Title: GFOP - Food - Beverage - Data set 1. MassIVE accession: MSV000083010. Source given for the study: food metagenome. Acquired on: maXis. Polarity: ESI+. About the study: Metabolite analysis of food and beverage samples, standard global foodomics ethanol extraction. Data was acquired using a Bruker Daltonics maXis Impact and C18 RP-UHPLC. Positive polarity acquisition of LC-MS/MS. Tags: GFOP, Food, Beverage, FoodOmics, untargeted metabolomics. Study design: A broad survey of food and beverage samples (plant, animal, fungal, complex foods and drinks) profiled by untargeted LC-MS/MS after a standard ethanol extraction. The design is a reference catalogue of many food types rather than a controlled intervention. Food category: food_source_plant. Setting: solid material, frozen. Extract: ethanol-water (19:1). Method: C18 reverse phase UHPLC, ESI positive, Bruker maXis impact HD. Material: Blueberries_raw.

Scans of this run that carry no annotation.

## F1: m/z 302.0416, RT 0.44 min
(98.9770 7)
(107.0504 13)
(122.0243 58)
(137.0290 11)
(140.0330 100)
(141.0389 17)
(143.0092 8)
(153.0122 6)
(170.0323 6)
(174.0206 6)
(177.0066 6)
(179.0151 5)
(183.0202 14)
(189.0033 7)
(205.0038 7)
(219.0167 5)

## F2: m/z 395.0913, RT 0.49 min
(163.0406 6)
(169.0165 6)
(203.0532 63)
(204.0550 5)
(206.0222 6)
(215.0168 100)
(215.0497 9)
(377.0911 5)
(395.0960 19)

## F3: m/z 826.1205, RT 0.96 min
(188.0697 29)
(189.0726 4)
(203.0543 2)
(205.0972 17)
(206.1011 2)
(540.0034 2)
(622.0281 100)
(623.0308 15)
(624.0346 2)

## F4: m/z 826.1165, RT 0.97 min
(146.0589 1)
(188.0707 30)
(189.0734 4)
(203.0511 1)
(205.0972 17)
(206.1011 2)
(540.0123 1)
(621.9143 2)
(622.0293 100)
(622.9563 1)
(623.0316 16)
(624.0336 3)

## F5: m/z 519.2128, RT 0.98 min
(132.0792 3)
(146.0593 13)
(163.0399 12)
(188.0706 100)
(189.0691 9)
(205.0965 20)
(206.1003 5)
(337.1016 4)

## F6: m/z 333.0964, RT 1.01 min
(105.0321 22)
(123.0451 5)
(139.0399 18)
(149.0597 100)
(150.0659 12)
(179.0739 5)
(207.0655 4)

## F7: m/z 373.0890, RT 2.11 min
(117.0309 6)
(135.0459 16)
(145.0280 14)
(161.0137 4)
(163.0386 100)
(164.0432 22)
(177.0540 8)
(189.0078 5)
(249.0297 4)
(273.0290 10)

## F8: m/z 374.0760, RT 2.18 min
(89.0396 3)
(117.0332 6)
(124.9905 4)
(135.0443 15)
(136.0484 3)
(142.9987 3)
(145.0289 12)
(161.0123 3)
(163.0390 100)
(164.0423 9)
(165.0452 2)
(185.0133 3)
(187.0298 3)
(189.0067 3)
(203.0239 5)
(213.0078 3)
(215.0519 2)
(231.0192 4)
(237.0066 4)
(249.0267 5)
(255.0180 7)
(267.0397 2)
(273.0273 16)
(274.0305 2)
(323.0450 2)
(341.0558 2)
(351.0355 2)
(369.0501 2)

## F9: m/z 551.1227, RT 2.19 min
(135.0444 4)
(145.0281 5)
(163.0003 2)
(163.0390 100)
(164.0421 12)
(203.0234 2)
(231.0174 2)
(237.0064 2)
(249.0264 3)
(255.0154 2)
(273.0275 7)
(317.0554 2)
(323.0458 2)
(341.0534 2)
(349.0601 2)
(351.0408 2)
(369.0505 3)
(374.0757 4)
(377.0829 2)
(387.0572 2)
(393.0499 7)
(405.0715 5)
(411.0601 16)
(412.0647 3)
(423.0776 3)
(429.0706 18)
(430.0761 3)
(447.0781 4)

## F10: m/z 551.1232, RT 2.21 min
(135.0441 6)
(145.0284 6)
(163.0390 100)
(164.0422 13)
(203.0226 1)
(231.0179 3)
(249.0293 3)
(255.0167 2)
(273.0264 6)
(317.0535 1)
(323.0461 2)
(341.0550 1)
(351.0313 1)
(361.0440 1)
(369.0504 2)
(374.0770 7)
(375.0382 2)
(377.0824 1)
(387.0562 3)
(393.0507 6)
(394.0571 1)
(405.0727 5)
(411.0597 14)
(412.0688 2)
(423.0800 4)
(429.0705 18)
(430.0722 3)
(447.0774 4)

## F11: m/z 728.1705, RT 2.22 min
(163.0388 39)
(164.0426 4)
(185.0202 1)
(215.0526 2)
(355.1022 6)
(356.1063 1)
(359.0738 2)
(374.0769 7)
(377.0845 100)
(378.0880 13)
(379.0907 1)
(411.0597 2)
(429.0722 2)
(551.1252 2)
(551.6268 1)
(567.1011 1)
(585.1144 3)

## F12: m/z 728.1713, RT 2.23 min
(163.0391 42)
(164.0423 4)
(215.0527 3)
(355.1024 5)
(356.1066 1)
(359.0726 2)
(374.0766 7)
(377.0846 100)
(378.0876 13)
(379.0923 1)
(411.0600 2)
(429.0724 2)
(551.1233 2)
(551.6225 1)
(585.1138 3)

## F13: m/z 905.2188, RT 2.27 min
(163.0391 100)
(164.0419 13)
(302.0609 2)
(372.0755 1)
(374.0763 81)
(374.3039 2)
(375.0805 9)
(383.0822 4)
(384.0789 2)
(405.0748 3)
(411.0577 6)
(429.0753 7)
(430.0678 1)
(470.1048 2)
(551.0552 2)
(551.1230 67)
(551.6246 33)
(552.1242 15)
(552.6295 6)
(553.1285 4)
(567.1097 4)
(569.1068 1)
(585.1118 21)
(586.1315 4)
(603.1154 3)
(747.1443 27)
(748.1464 13)
(749.1520 4)

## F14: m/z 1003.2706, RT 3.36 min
(331.0815 100)
(332.0843 17)
(333.0872 3)
(493.1345 73)
(494.1383 17)
(495.1375 4)

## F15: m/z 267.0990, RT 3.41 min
(91.0532 7)
(93.0709 9)
(98.9755 12)
(107.0841 11)
(110.9743 6)
(128.9846 16)
(145.0283 5)
(146.9964 6)
(158.9968 7)
(161.0090 7)
(165.0087 5)
(177.0064 6)
(189.0056 12)
(194.9955 9)
(201.0068 26)
(213.0096 6)
(219.0191 39)
(231.0161 5)
(237.0287 100)
(238.0350 6)
(239.0317 10)
(255.0398 12)
(261.0285 12)

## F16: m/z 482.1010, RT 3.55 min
(117.0715 2)
(139.0385 1)
(151.0384 3)
(153.0156 2)
(181.0505 8)
(182.0560 1)
(195.0327 1)
(223.0538 2)
(245.0452 1)
(263.0585 1)
(273.0408 1)
(317.0660 7)
(318.0681 2)
(319.0450 100)
(320.0469 15)
(321.0540 4)
(331.0779 3)
(349.0925 1)
(363.0899 14)
(364.0915 2)

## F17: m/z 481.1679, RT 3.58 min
(107.0881 6)
(115.0405 5)
(135.1146 7)
(139.0401 4)
(163.0462 6)
(181.0502 22)
(182.0538 6)
(317.0663 35)
(318.0656 8)
(319.0449 100)
(320.0491 19)
(349.0901 5)
(363.0910 5)
(481.1648 25)

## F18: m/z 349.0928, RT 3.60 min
(91.0528 4)
(93.0711 6)
(95.0884 3)
(98.9762 6)
(105.0443 3)
(107.0849 14)
(116.9875 3)
(135.1149 9)
(139.0394 35)
(149.0240 3)
(153.0544 5)
(153.1314 4)
(158.9959 6)
(167.0302 4)
(171.0683 7)
(177.0110 8)
(181.0491 100)
(182.0551 8)
(195.0310 8)
(219.0166 5)
(223.0603 12)
(269.1041 6)

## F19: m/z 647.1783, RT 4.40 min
(149.0555 3)
(333.0047 3)
(333.0623 62)
(334.0663 15)
(335.0605 6)
(337.0541 3)
(337.1055 100)
(338.1074 16)
(339.1078 3)
(644.0159 5)

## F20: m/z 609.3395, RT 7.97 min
(337.0982 3)
(609.3409 100)

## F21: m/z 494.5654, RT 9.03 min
(494.4828 5)
(494.5667 100)

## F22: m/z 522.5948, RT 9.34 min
(270.3134 6)
(381.3316 5)
(507.4209 5)
(520.5813 6)
(522.5969 100)

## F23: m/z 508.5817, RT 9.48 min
(256.2907 3)
(508.5826 100)

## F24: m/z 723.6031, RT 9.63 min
(123.1188 8)
(135.1151 6)
(148.9965 52)
(155.0098 4)
(239.2334 5)
(313.2718 8)
(443.2481 5)
(467.2498 6)
(551.4354 4)
(551.5023 52)
(552.5076 23)
(575.5046 18)
(576.5044 9)
(577.5164 13)
(578.5287 10)
(595.4722 24)
(597.4832 23)
(598.4971 11)
(599.5026 18)
(600.5076 7)
(601.5220 14)
(602.5231 8)
(721.4826 6)
(723.6020 100)

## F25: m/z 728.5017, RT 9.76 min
(95.0880 8)
(135.1174 7)
(137.1294 6)
(148.9990 18)
(183.0424 12)
(263.2345 5)
(267.2597 7)
(337.1032 41)
(338.1085 12)
(341.3072 11)
(505.3346 5)
(506.3322 6)
(563.3795 5)
(599.5024 22)
(600.5055 8)
(601.5197 49)
(602.5249 28)
(603.5363 37)
(621.4058 6)
(725.5091 15)
(726.5259 5)
(728.4941 100)

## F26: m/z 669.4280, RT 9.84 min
(87.0452 4)
(203.1288 4)
(261.2231 4)
(573.4860 8)
(575.5029 7)
(646.4260 6)
(646.9272 4)
(649.4178 5)
(667.3993 12)
(669.4300 100)

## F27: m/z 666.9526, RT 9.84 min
(87.0476 76)
(573.4844 63)
(646.4252 100)
(646.9247 49)

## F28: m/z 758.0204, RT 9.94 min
(117.0921 5)
(184.0729 29)
(186.1227 3)
(337.1074 4)
(389.2530 6)
(573.4864 5)
(575.5058 8)
(577.5138 4)
(629.5449 6)
(630.5527 4)
(636.5979 3)
(737.4999 5)
(755.4576 8)
(756.4512 6)
(756.5085 8)
(758.0168 100)

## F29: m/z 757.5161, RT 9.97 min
(117.0887 3)
(157.1042 3)
(184.0725 25)
(184.8869 2)
(186.1229 5)
(233.1756 3)
(337.1711 4)
(447.2974 3)
(505.3303 2)
(575.5069 6)
(629.5568 5)
(631.5763 3)
(755.4468 8)
(757.5189 100)

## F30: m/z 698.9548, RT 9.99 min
(99.0828 4)
(109.1022 5)
(123.1178 5)
(137.1334 6)
(148.9971 29)
(163.1471 3)
(183.0432 6)
(239.2372 8)
(261.2209 4)
(263.2348 9)
(313.2736 10)
(337.2678 4)
(384.3240 8)
(401.3540 5)
(443.2542 4)
(551.5091 8)
(552.5076 6)
(573.4909 24)
(574.4913 7)
(575.5026 100)
(576.5080 38)
(577.5162 14)
(597.4837 4)
(599.5081 5)
(601.5242 4)
(675.4556 5)
(675.9648 4)
(698.9534 71)

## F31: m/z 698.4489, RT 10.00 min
(95.0846 6)
(123.1172 6)
(135.1142 4)
(148.9971 20)
(155.0108 5)
(183.0424 6)
(200.1202 4)
(239.2352 4)
(263.2386 5)
(313.2724 9)
(314.2797 4)
(337.1060 4)
(337.2729 7)
(341.1974 4)
(384.3305 4)
(533.3299 4)
(551.5031 6)
(552.5116 7)
(573.4900 18)
(574.4857 4)
(575.5048 86)
(576.5054 20)
(577.5091 8)
(597.4888 8)
(599.5020 6)
(675.4426 7)
(675.9494 9)
(698.4503 100)

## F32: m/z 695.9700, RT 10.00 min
(87.0451 46)
(95.0863 23)
(148.9985 76)
(149.1295 16)
(200.1236 16)
(239.2386 31)
(313.2647 21)
(335.2565 17)
(443.2463 16)
(533.3352 26)
(551.5040 100)
(552.5057 42)
(573.4841 71)
(574.4861 16)
(575.5079 90)
(595.4523 20)
(597.4916 34)
(599.5031 53)
(675.4351 25)
(675.9529 25)

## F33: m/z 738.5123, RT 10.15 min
(121.1004 8)
(148.9991 6)
(161.1301 5)
(261.2235 5)
(263.2373 7)
(306.2756 5)
(335.2560 5)
(551.5016 16)
(552.5020 7)
(597.4893 100)
(598.4879 43)
(599.4980 9)
(600.4932 5)
(601.5231 4)
(611.5082 4)
(617.4583 5)
(735.4471 16)

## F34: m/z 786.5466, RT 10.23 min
(184.0727 100)
(185.0771 6)
(337.1057 8)
(603.5391 5)
(786.5363 71)

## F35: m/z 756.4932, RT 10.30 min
(87.0451 8)
(148.9992 4)
(184.0736 7)
(200.1245 3)
(203.1291 3)
(313.2702 5)
(337.1101 5)
(337.1691 4)
(417.2487 2)
(475.2890 4)
(533.3265 5)
(573.4792 2)
(575.5021 5)
(591.3733 3)
(629.5564 4)
(631.5687 3)
(649.3911 3)
(707.4609 4)
(733.4936 5)
(733.9917 3)
(734.4861 3)
(753.5315 3)
(756.4940 100)

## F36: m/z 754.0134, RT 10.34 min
(87.0453 22)
(115.0761 24)
(148.9985 100)
(149.9963 16)
(184.0715 27)
(337.1072 26)
(337.1635 29)
(359.2133 17)
(417.2518 22)
(471.2937 18)
(475.2799 20)
(533.3289 33)
(603.5357 30)
(625.4742 17)
(625.5167 57)
(626.5167 20)
(627.5368 24)
(629.5532 24)
(649.4174 25)
(707.4491 17)
(733.4873 38)
(733.9924 38)
(750.5018 18)
(751.5229 97)

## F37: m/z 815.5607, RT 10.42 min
(117.0878 4)
(175.1333 6)
(184.0735 13)
(186.1283 5)
(337.1031 6)
(338.1017 8)
(447.2946 9)
(505.3286 7)
(630.5477 5)
(673.6172 6)
(756.5804 4)
(815.5577 100)

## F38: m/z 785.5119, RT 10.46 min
(184.0738 21)
(200.1224 3)
(337.0976 2)
(337.1658 2)
(417.2467 2)
(475.2889 5)
(533.3347 5)
(577.5137 3)
(591.3774 6)
(601.5206 2)
(603.5400 3)
(649.4153 2)
(707.4553 5)
(762.5255 2)
(763.0093 3)
(765.5002 4)
(785.5152 100)

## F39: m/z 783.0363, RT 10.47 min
(87.0448 21)
(158.1237 12)
(175.1332 14)
(184.0736 100)
(203.1276 20)
(229.1427 19)
(233.1776 13)
(337.1062 14)
(417.2440 19)
(475.2880 26)
(533.3262 17)
(591.3649 15)
(592.3770 11)
(649.4166 23)
(707.4581 18)
(762.9873 15)
(765.4847 18)

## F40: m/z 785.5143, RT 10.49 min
(87.0463 2)
(184.0730 23)
(185.0793 3)
(200.1257 4)
(337.0969 2)
(337.1603 2)
(417.2519 2)
(475.2966 4)
(533.3279 3)
(591.3721 5)
(592.3725 2)
(601.5174 2)
(649.4142 4)
(707.4537 2)
(762.5117 6)
(763.0114 4)
(763.5020 2)
(765.5114 2)
(785.5142 100)

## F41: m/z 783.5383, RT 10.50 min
(99.0817 14)
(184.0736 100)
(185.0759 12)
(200.1167 13)
(337.1057 19)
(417.2499 33)
(475.2961 23)
(533.3317 31)
(591.3736 27)
(649.4203 20)
(762.5156 19)
(763.5105 16)

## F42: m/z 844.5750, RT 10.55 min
(175.1393 2)
(233.1773 3)
(270.9056 3)
(337.1073 3)
(389.2451 4)
(447.2969 3)
(505.3352 5)
(563.3713 4)
(621.4158 3)
(679.4611 5)
(680.4664 3)
(844.5828 100)

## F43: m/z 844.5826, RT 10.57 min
(117.0915 5)
(175.1304 3)
(233.1728 4)
(337.1048 3)
(389.2533 3)
(447.2892 5)
(505.3295 5)
(534.1990 2)
(563.3430 2)
(563.3762 4)
(621.4197 5)
(679.4824 3)
(795.5328 2)
(844.5801 100)

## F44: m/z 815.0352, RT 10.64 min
(87.0442 2)
(157.1230 3)
(200.1208 2)
(337.1060 5)
(359.2010 2)
(417.2446 5)
(475.2905 3)
(476.2881 2)
(533.3299 4)
(575.5007 2)
(591.3910 3)
(592.3712 3)
(631.5635 2)
(649.4203 4)
(707.4590 4)
(745.4851 2)
(765.4966 4)
(791.5342 3)
(792.0358 2)
(815.0353 100)

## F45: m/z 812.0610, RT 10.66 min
(87.0440 66)
(200.1231 62)
(337.1036 51)
(341.1911 36)
(417.2439 89)
(475.2890 79)
(533.3328 100)
(575.5084 37)
(591.3728 85)
(649.4174 89)
(707.4707 47)
(765.4919 59)

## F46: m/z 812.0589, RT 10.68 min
(99.0826 97)
(175.1400 58)
(359.2009 85)
(365.1381 78)
(417.2462 68)
(533.3312 100)
(591.3699 100)
(649.4128 88)
(707.4612 76)
(765.4824 71)

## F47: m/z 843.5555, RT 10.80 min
(87.0441 6)
(200.1210 3)
(203.1280 2)
(206.1319 2)
(233.1782 2)
(261.1685 3)
(337.1100 3)
(399.2346 2)
(417.2489 4)
(475.2922 7)
(533.3301 3)
(591.3641 4)
(592.3766 3)
(649.4200 7)
(650.4229 2)
(707.4462 2)
(765.4892 3)
(820.5621 2)
(821.0626 2)
(823.5445 4)
(841.5816 3)
(843.5536 100)

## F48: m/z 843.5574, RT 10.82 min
(87.0451 4)
(99.0787 2)
(157.1244 2)
(200.1252 2)
(258.1624 2)
(337.1017 3)
(417.2499 4)
(475.2882 5)
(533.3378 6)
(534.3368 2)
(591.3676 5)
(592.3702 2)
(649.4102 8)
(650.4172 2)
(707.4582 4)
(709.4664 2)
(765.4902 3)
(821.0562 3)
(823.5375 4)
(841.0757 3)
(841.5823 2)
(843.5552 100)

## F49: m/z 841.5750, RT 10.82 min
(87.0459 47)
(117.0911 30)
(159.1375 28)
(200.1213 58)
(359.2072 31)
(403.2638 28)
(417.2479 49)
(475.2840 100)
(476.2885 27)
(533.3227 77)
(591.3768 43)
(592.3721 33)
(617.5218 27)
(649.4101 43)
(650.4171 27)
(707.4520 44)
(708.4529 44)
(765.4892 46)
(766.5084 26)
(820.5531 42)
(821.0583 26)
(821.5658 37)
(823.5385 32)
(841.5826 32)

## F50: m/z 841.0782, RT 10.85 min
(87.0432 47)
(99.0819 54)
(157.1241 80)
(175.1350 50)
(200.1159 51)
(337.1033 100)
(475.2868 87)
(533.3348 62)
(591.3677 96)
(707.4578 92)
(765.5236 38)
(820.5471 61)
(841.0676 37)

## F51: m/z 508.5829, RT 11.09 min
(507.3373 4)
(508.5818 100)
